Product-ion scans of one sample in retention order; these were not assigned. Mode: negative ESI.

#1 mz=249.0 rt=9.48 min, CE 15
[53.4] 15,
[56.5] 12,
[91.3] 100,
[116.7] 9,
[134.5] 14,
[137.8] 16,
[149.2] 12,
[152.9] 18,
[153.6] 9,
[158.9] 23,
[165.0] 14,
[217.2] 9,
[233.2] 12,
[234.7] 14

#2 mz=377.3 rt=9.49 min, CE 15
[72.2] 11,
[99.9] 25,
[100.9] 12,
[116.9] 100,
[117.9] 11,
[165.2] 12,
[173.7] 8,
[176.9] 9,
[183.0] 8,
[200.1] 9,
[218.1] 11,
[227.0] 14,
[236.8] 23,
[238.8] 39,
[239.8] 8,
[240.8] 11,
[247.0] 13,
[247.1] 12,
[255.2] 11,
[264.9] 11,
[293.1] 10,
[298.1] 10,
[311.2] 25,
[331.3] 30,
[335.2] 20,
[337.1] 18,
[377.2] 16,
[377.2] 63

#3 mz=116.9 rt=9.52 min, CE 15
[54.5] 6,
[55.4] 7,
[55.7] 6,
[56.3] 8,
[58.9] 6,
[60.1] 8,
[63.5] 16,
[66.2] 8,
[67.1] 6,
[67.3] 6,
[77.9] 6,
[82.2] 7,
[85.2] 6,
[87.0] 7,
[87.9] 9,
[95.7] 10,
[96.1] 5,
[96.9] 5,
[99.9] 100,
[100.9] 13,
[101.9] 12,
[102.1] 8,
[103.1] 5,
[105.2] 10,
[106.4] 8,
[114.0] 5,
[114.7] 7,
[116.9] 54

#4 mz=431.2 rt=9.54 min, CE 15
[99.9] 2,
[100.9] 5,
[143.9] 7,
[144.9] 4,
[144.9] 9,
[146.9] 3,
[159.9] 3,
[159.9] 10,
[160.9] 7,
[160.9] 29,
[161.9] 10,
[162.9] 4,
[163.9] 2,
[177.9] 7,
[178.9] 4,
[187.9] 5,
[205.3] 2,
[206.9] 3,
[216.0] 4,
[237.9] 3,
[250.0] 2,
[276.0] 5,
[294.9] 5,
[303.8] 3,
[403.1] 4,
[413.2] 9,
[415.3] 4,
[431.2] 100

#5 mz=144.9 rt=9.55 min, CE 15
[51.2] 33,
[84.9] 26,
[90.4] 13,
[99.9] 100,
[100.9] 18,
[100.9] 10,
[101.9] 12,
[118.1] 12,
[130.1] 25

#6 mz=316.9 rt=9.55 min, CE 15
[78.9] 42,
[80.0] 16,
[99.9] 25,
[113.0] 64,
[114.9] 23,
[116.9] 100,
[117.9] 27,
[122.5] 28,
[138.9] 20,
[146.0] 48,
[147.0] 17,
[176.0] 17,
[183.0] 27,
[199.9] 47,
[200.8] 23,
[216.9] 26,
[217.0] 14,
[217.9] 27,
[218.0] 27,
[266.1] 12,
[271.2] 12,
[298.9] 12,
[306.8] 17,
[317.0] 21,
[317.2] 15

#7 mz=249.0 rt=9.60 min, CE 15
[75.6] 53,
[81.5] 74,
[82.4] 68,
[85.1] 60,
[104.7] 57,
[113.0] 49,
[117.5] 78,
[123.1] 52,
[142.3] 78,
[160.4] 78,
[160.7] 78,
[163.6] 53,
[173.0] 86,
[175.7] 64,
[180.4] 60,
[180.5] 53,
[198.1] 57,
[201.5] 63,
[205.2] 74,
[221.1] 53,
[229.7] 54,
[235.2] 65,
[236.1] 55,
[236.6] 54,
[237.0] 92,
[239.2] 100,
[240.8] 54,
[242.7] 70

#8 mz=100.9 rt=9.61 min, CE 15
[65.7] 17,
[84.9] 17,
[100.9] 16,
[100.9] 100

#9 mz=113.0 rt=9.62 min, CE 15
[89.7] 4,
[97.9] 4,
[97.9] 17,
[99.9] 100,
[100.1] 7

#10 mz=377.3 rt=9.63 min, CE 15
[99.7] 70,
[115.9] 71,
[116.9] 86,
[121.0] 59,
[123.2] 62,
[125.0] 61,
[159.9] 32,
[174.0] 25,
[179.0] 38,
[183.0] 25,
[184.0] 42,
[189.9] 27,
[194.9] 34,
[200.9] 57,
[216.5] 32,
[220.0] 63,
[222.5] 52,
[227.1] 90,
[237.8] 47,
[238.8] 100,
[239.1] 53,
[249.3] 32,
[291.2] 28,
[297.2] 27,
[309.2] 33,
[311.2] 44,
[311.3] 37,
[377.2] 99

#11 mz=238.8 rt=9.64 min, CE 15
[68.0] 5,
[97.0] 10,
[115.9] 68,
[131.1] 12,
[145.0] 9,
[157.1] 7,
[165.0] 7,
[176.0] 12,
[176.9] 6,
[178.0] 9,
[194.0] 7,
[196.1] 11,
[203.9] 9,
[207.0] 11,
[215.1] 8,
[220.9] 12,
[220.9] 8,
[238.8] 100,
[239.1] 32

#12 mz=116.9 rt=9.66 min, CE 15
[53.8] 5,
[57.0] 4,
[57.1] 5,
[58.0] 4,
[58.5] 4,
[59.2] 4,
[60.1] 4,
[60.5] 5,
[64.6] 4,
[71.9] 5,
[73.9] 4,
[74.8] 10,
[80.2] 4,
[83.1] 4,
[89.5] 6,
[99.4] 4,
[99.6] 9,
[99.9] 100,
[100.4] 4,
[100.9] 8,
[107.5] 6,
[109.7] 4,
[111.5] 5,
[111.9] 3,
[112.6] 4,
[113.0] 4,
[115.0] 4,
[116.9] 46

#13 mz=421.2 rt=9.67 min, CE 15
[61.1] 1,
[69.0] 2,
[80.0] 1,
[81.0] 6,
[83.2] 1,
[104.0] 2,
[116.9] 3,
[126.1] 2,
[142.9] 1,
[148.7] 1,
[181.7] 1,
[205.2] 1,
[248.5] 1,
[250.4] 1,
[252.5] 2,
[291.1] 1,
[330.9] 1,
[333.5] 1,
[337.2] 1,
[337.8] 1,
[338.8] 3,
[339.2] 2,
[352.9] 1,
[353.0] 1,
[421.2] 1,
[421.2] 100,
[421.2] 3,
[421.4] 1

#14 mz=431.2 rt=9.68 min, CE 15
[52.9] 3,
[100.9] 5,
[114.0] 5,
[116.9] 3,
[143.0] 3,
[143.9] 8,
[144.9] 20,
[146.9] 9,
[159.9] 17,
[160.9] 26,
[161.9] 3,
[161.9] 11,
[161.9] 5,
[162.9] 3,
[162.9] 8,
[162.9] 9,
[174.9] 3,
[177.9] 20,
[179.9] 5,
[187.9] 10,
[202.9] 4,
[238.8] 3,
[300.8] 3,
[333.1] 4,
[413.2] 9,
[414.2] 4,
[415.3] 8,
[431.2] 100

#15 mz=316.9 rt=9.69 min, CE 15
[93.7] 8,
[113.0] 30,
[116.9] 100,
[130.5] 11,
[138.9] 20,
[139.0] 11,
[144.2] 8,
[147.1] 6,
[173.1] 8,
[177.9] 26,
[180.9] 6,
[199.0] 6,
[199.9] 13,
[201.9] 16,
[206.9] 12,
[206.9] 9,
[222.6] 8,
[247.1] 10,
[257.8] 8,
[271.2] 31

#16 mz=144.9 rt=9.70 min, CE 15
[59.3] 22,
[72.3] 28,
[80.8] 39,
[89.4] 28,
[99.9] 22,
[100.9] 100

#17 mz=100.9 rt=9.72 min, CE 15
[52.1] 37,
[53.5] 55,
[58.9] 38,
[62.2] 77,
[63.8] 45,
[65.6] 48,
[66.9] 66,
[66.9] 40,
[69.6] 42,
[71.2] 42,
[74.5] 53,
[75.9] 45,
[75.9] 35,
[76.9] 60,
[78.8] 37,
[79.0] 43,
[79.1] 39,
[79.2] 65,
[80.9] 90,
[82.8] 53,
[86.3] 49,
[89.0] 89,
[89.1] 57,
[92.1] 60,
[94.6] 39,
[95.0] 38,
[100.9] 57,
[100.9] 100

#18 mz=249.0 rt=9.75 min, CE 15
[79.2] 25,
[86.5] 74,
[99.9] 30,
[116.9] 21,
[134.0] 61,
[159.9] 28,
[161.1] 100,
[167.0] 18,
[167.0] 24,
[179.3] 26,
[181.0] 16,
[192.0] 21,
[196.1] 31,
[206.1] 34,
[234.0] 20,
[248.8] 22

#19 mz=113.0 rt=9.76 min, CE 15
[52.8] 5,
[54.8] 7,
[56.4] 9,
[83.0] 19,
[97.9] 25,
[99.9] 100

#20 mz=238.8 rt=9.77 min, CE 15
[82.1] 22,
[99.9] 8,
[100.9] 15,
[115.9] 100,
[116.9] 10,
[124.0] 25,
[207.0] 13,
[213.1] 8,
[236.9] 43,
[238.8] 87

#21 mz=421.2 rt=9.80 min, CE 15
[53.3] 2,
[60.6] 2,
[67.2] 2,
[81.0] 9,
[81.3] 2,
[84.3] 2,
[88.9] 2,
[100.9] 2,
[104.0] 2,
[116.9] 3,
[133.0] 2,
[152.1] 2,
[165.0] 2,
[173.3] 2,
[198.0] 2,
[206.9] 3,
[210.6] 2,
[211.4] 2,
[237.2] 2,
[275.0] 3,
[276.2] 3,
[308.9] 3,
[313.9] 2,
[317.3] 3,
[343.9] 2,
[343.9] 2,
[370.0] 2,
[421.2] 100

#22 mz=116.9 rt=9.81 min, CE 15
[56.7] 4,
[78.9] 4,
[99.9] 100,
[100.1] 3,
[100.9] 4,
[101.8] 4,
[103.3] 8,
[116.9] 48

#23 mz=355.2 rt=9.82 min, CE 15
[78.7] 5,
[96.2] 4,
[99.9] 7,
[100.9] 11,
[109.1] 6,
[114.9] 4,
[116.9] 55,
[117.3] 4,
[119.1] 4,
[138.9] 23,
[149.0] 7,
[184.0] 6,
[199.9] 13,
[206.9] 21,
[222.9] 8,
[225.2] 7,
[228.0] 9,
[237.1] 7,
[251.0] 5,
[254.8] 4,
[291.1] 6,
[311.2] 16,
[311.2] 4,
[327.5] 7,
[331.3] 7,
[338.2] 4,
[355.2] 100,
[355.2] 5

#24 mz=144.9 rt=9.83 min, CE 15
[52.7] 18,
[52.9] 51,
[80.4] 45,
[84.9] 100,
[99.9] 48,
[99.9] 30,
[100.9] 26,
[100.9] 32,
[101.5] 41,
[101.5] 22,
[137.3] 27

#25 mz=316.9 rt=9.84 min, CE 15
[100.9] 35,
[113.0] 59,
[116.9] 44,
[127.6] 31,
[134.9] 25,
[138.9] 32,
[139.9] 24,
[141.1] 92,
[181.0] 41,
[181.1] 27,
[199.9] 100,
[206.9] 38,
[214.5] 25,
[283.2] 41,
[298.8] 24,
[300.8] 48,
[317.2] 69

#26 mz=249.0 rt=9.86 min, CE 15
[76.5] 57,
[78.8] 53,
[82.0] 37,
[83.4] 59,
[85.2] 66,
[87.8] 50,
[93.4] 44,
[99.1] 39,
[99.9] 63,
[101.6] 39,
[114.5] 59,
[116.1] 100,
[126.4] 61,
[134.2] 43,
[141.1] 39,
[142.2] 55,
[156.3] 52,
[167.3] 43,
[170.4] 63,
[172.5] 45,
[186.7] 39,
[217.2] 37,
[232.3] 39,
[234.1] 43,
[238.1] 62,
[240.3] 41,
[245.2] 50,
[248.7] 38

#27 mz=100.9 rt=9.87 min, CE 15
[63.5] 28,
[69.0] 58,
[72.2] 32,
[74.9] 77,
[83.9] 63,
[84.9] 35,
[100.9] 100,
[100.9] 28

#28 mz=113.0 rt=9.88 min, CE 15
[55.2] 6,
[63.3] 6,
[65.2] 7,
[97.9] 18,
[99.9] 100,
[100.1] 8,
[100.9] 6

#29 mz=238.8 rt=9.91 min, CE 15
[67.1] 15,
[91.0] 11,
[99.2] 7,
[99.9] 43,
[100.1] 8,
[100.9] 11,
[115.9] 100,
[116.5] 14,
[116.9] 11,
[148.0] 12,
[175.2] 9,
[197.1] 8,
[199.9] 24,
[226.7] 11,
[238.8] 79,
[238.8] 11,
[239.1] 17

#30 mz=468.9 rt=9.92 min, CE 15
[113.0] 60,
[116.9] 17,
[129.1] 7,
[138.9] 9,
[148.9] 10,
[181.0] 20,
[199.0] 16,
[203.8] 8,
[206.9] 23,
[207.0] 15,
[238.8] 11,
[241.2] 7,
[251.9] 13,
[265.1] 9,
[275.0] 7,
[297.9] 6,
[355.2] 6,
[366.8] 9,
[369.2] 9,
[395.7] 9,
[395.9] 9,
[400.7] 18,
[421.4] 40,
[425.0] 7,
[469.2] 8,
[469.3] 19,
[469.3] 100,
[469.3] 45

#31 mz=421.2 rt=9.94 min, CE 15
[81.0] 3,
[84.9] 4,
[91.9] 2,
[102.1] 3,
[118.7] 2,
[124.3] 2,
[162.0] 3,
[171.7] 2,
[195.0] 4,
[205.2] 2,
[217.5] 3,
[219.0] 3,
[220.3] 2,
[228.3] 2,
[231.8] 2,
[250.7] 3,
[268.1] 2,
[273.0] 2,
[284.8] 2,
[293.6] 4,
[298.7] 2,
[316.3] 2,
[318.2] 2,
[360.1] 3,
[394.4] 2,
[394.5] 2,
[401.1] 2,
[421.2] 100

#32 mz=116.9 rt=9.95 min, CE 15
[50.2] 3,
[56.6] 6,
[99.9] 100,
[100.9] 27,
[101.9] 4,
[101.9] 11,
[116.9] 49,
[117.0] 15

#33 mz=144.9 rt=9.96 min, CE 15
[64.0] 80,
[83.9] 35,
[94.2] 36,
[99.9] 100,
[100.0] 30,
[100.9] 36,
[101.9] 18,
[134.9] 26

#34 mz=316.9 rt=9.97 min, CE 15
[99.0] 25,
[109.9] 29,
[112.9] 22,
[113.0] 100,
[116.0] 43,
[116.9] 77,
[273.0] 38,
[293.1] 32,
[299.8] 58

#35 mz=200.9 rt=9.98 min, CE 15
[77.5] 10,
[99.9] 100,
[100.9] 18,
[101.9] 29,
[114.9] 11,
[136.9] 20,
[183.1] 20,
[200.9] 12,
[200.9] 25

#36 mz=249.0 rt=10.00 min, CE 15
[52.0] 43,
[55.1] 45,
[58.3] 38,
[60.4] 39,
[62.2] 44,
[64.7] 42,
[71.2] 45,
[76.1] 42,
[76.1] 55,
[76.5] 54,
[76.9] 47,
[81.9] 41,
[88.1] 65,
[113.0] 48,
[113.9] 48,
[116.9] 50,
[117.8] 100,
[148.5] 94,
[169.8] 49,
[201.7] 43,
[208.2] 44,
[210.0] 48,
[213.8] 40,
[226.4] 63,
[228.9] 42,
[234.7] 97,
[235.1] 46,
[238.1] 47

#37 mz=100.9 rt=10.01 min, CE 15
[60.3] 42,
[62.8] 20,
[100.9] 41,
[100.9] 100

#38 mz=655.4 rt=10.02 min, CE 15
[62.9] 20,
[103.0] 13,
[113.0] 11,
[119.0] 12,
[181.0] 20,
[181.3] 12,
[214.4] 12,
[249.0] 14,
[249.0] 11,
[277.2] 27,
[278.2] 11,
[294.9] 16,
[316.9] 12,
[317.9] 13,
[332.9] 15,
[347.2] 9,
[347.2] 14,
[347.2] 14,
[366.9] 12,
[375.9] 10,
[400.8] 9,
[437.3] 10,
[438.3] 20,
[481.0] 10,
[518.6] 9,
[640.8] 10,
[655.4] 100,
[655.4] 30

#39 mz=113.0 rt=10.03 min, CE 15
[99.9] 100

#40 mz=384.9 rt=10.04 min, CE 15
[113.0] 99,
[114.9] 29,
[138.9] 100,
[142.9] 18,
[176.9] 24,
[183.0] 14,
[186.1] 24,
[199.8] 8,
[199.8] 48,
[206.9] 70,
[216.9] 74,
[223.1] 22,
[241.1] 16,
[251.0] 15,
[261.1] 30,
[270.1] 15,
[274.9] 14,
[276.8] 21,
[283.3] 27,
[295.0] 19,
[299.8] 35,
[302.8] 21,
[339.1] 20,
[339.2] 39,
[356.1] 22

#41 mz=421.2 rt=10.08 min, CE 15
[55.2] 3,
[81.0] 11,
[81.5] 5,
[94.1] 3,
[108.2] 3,
[116.9] 7,
[129.5] 3,
[166.1] 3,
[172.0] 3,
[184.0] 3,
[189.6] 4,
[190.7] 5,
[199.3] 3,
[200.5] 3,
[217.9] 3,
[229.7] 3,
[287.8] 3,
[301.7] 6,
[316.6] 3,
[330.8] 3,
[352.8] 3,
[367.2] 3,
[373.9] 3,
[389.9] 3,
[407.3] 3,
[411.8] 3,
[421.0] 3,
[421.2] 100

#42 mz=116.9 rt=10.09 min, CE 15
[50.4] 7,
[52.2] 4,
[58.6] 8,
[77.4] 4,
[99.4] 4,
[99.9] 100,
[100.9] 16,
[100.9] 6,
[101.1] 3,
[116.9] 16

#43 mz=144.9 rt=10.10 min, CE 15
[63.6] 19,
[84.9] 31,
[99.9] 100,
[100.9] 58,
[104.2] 23

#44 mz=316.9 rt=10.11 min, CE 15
[57.6] 22,
[99.9] 36,
[100.9] 24,
[113.0] 100,
[116.9] 25,
[125.5] 21,
[138.9] 38,
[141.0] 34,
[184.1] 77,
[189.0] 34,
[198.3] 25,
[207.4] 36,
[216.0] 47,
[223.0] 22,
[247.1] 60,
[249.1] 25,
[258.6] 45,
[261.1] 45,
[274.1] 59,
[274.1] 36,
[279.0] 25,
[289.1] 32,
[298.8] 45,
[299.8] 21

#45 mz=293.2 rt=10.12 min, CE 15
[52.0] 4,
[97.0] 32,
[97.2] 2,
[99.0] 4,
[99.0] 1,
[99.1] 2,
[115.9] 3,
[160.9] 2,
[170.1] 3,
[176.9] 5,
[190.0] 4,
[229.6] 1,
[232.0] 4,
[236.8] 2,
[246.8] 2,
[249.1] 2,
[249.3] 2,
[265.5] 3,
[293.2] 100,
[293.4] 1

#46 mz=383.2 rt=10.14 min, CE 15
[50.4] 2,
[73.1] 3,
[73.2] 3,
[74.4] 3,
[89.3] 2,
[90.2] 2,
[99.9] 4,
[116.9] 16,
[117.9] 3,
[118.9] 2,
[126.0] 3,
[148.5] 2,
[159.2] 2,
[170.5] 2,
[172.3] 2,
[193.5] 3,
[225.0] 3,
[280.9] 2,
[287.2] 3,
[321.2] 3,
[322.2] 2,
[330.2] 2,
[339.2] 6,
[340.2] 2,
[341.8] 2,
[350.3] 2,
[370.7] 2,
[383.2] 100

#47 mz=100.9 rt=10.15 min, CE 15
[50.1] 10,
[52.4] 10,
[57.5] 10,
[64.8] 16,
[67.6] 29,
[76.6] 11,
[83.9] 28,
[86.8] 15,
[98.1] 19,
[100.9] 14,
[100.9] 100

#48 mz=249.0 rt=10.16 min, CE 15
[63.8] 31,
[67.3] 52,
[82.6] 30,
[89.3] 46,
[91.8] 52,
[94.4] 64,
[95.9] 30,
[99.9] 32,
[104.9] 44,
[113.0] 100,
[122.4] 48,
[138.7] 82,
[142.0] 40,
[145.4] 36,
[145.9] 36,
[176.9] 28,
[192.0] 48,
[198.8] 62,
[203.1] 94,
[234.2] 60,
[249.0] 46

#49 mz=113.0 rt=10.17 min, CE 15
[97.9] 44,
[99.9] 100,
[100.1] 46

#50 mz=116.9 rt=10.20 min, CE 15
[50.3] 9,
[51.0] 5,
[51.4] 7,
[52.1] 9,
[55.4] 12,
[58.2] 6,
[58.4] 11,
[63.2] 6,
[66.0] 11,
[70.0] 9,
[74.3] 7,
[82.5] 13,
[83.9] 6,
[85.1] 9,
[86.2] 7,
[88.9] 6,
[91.1] 10,
[99.9] 100,
[101.3] 6,
[104.4] 18,
[108.7] 6,
[110.7] 7,
[113.0] 9,
[114.2] 11,
[116.9] 67,
[117.0] 7,
[117.2] 9,
[117.2] 9

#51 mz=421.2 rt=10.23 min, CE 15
[75.4] 4,
[81.0] 9,
[97.0] 11,
[101.9] 3,
[104.6] 4,
[114.2] 31,
[116.9] 3,
[137.4] 4,
[201.0] 3,
[205.2] 4,
[205.7] 8,
[206.9] 5,
[212.9] 4,
[228.5] 4,
[254.5] 10,
[289.1] 6,
[289.4] 4,
[309.3] 4,
[325.8] 5,
[334.1] 3,
[339.2] 6,
[356.7] 4,
[359.4] 3,
[363.0] 4,
[377.2] 3,
[404.4] 3,
[421.2] 100,
[421.5] 5

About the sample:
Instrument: Waters SYNAPT G2-S
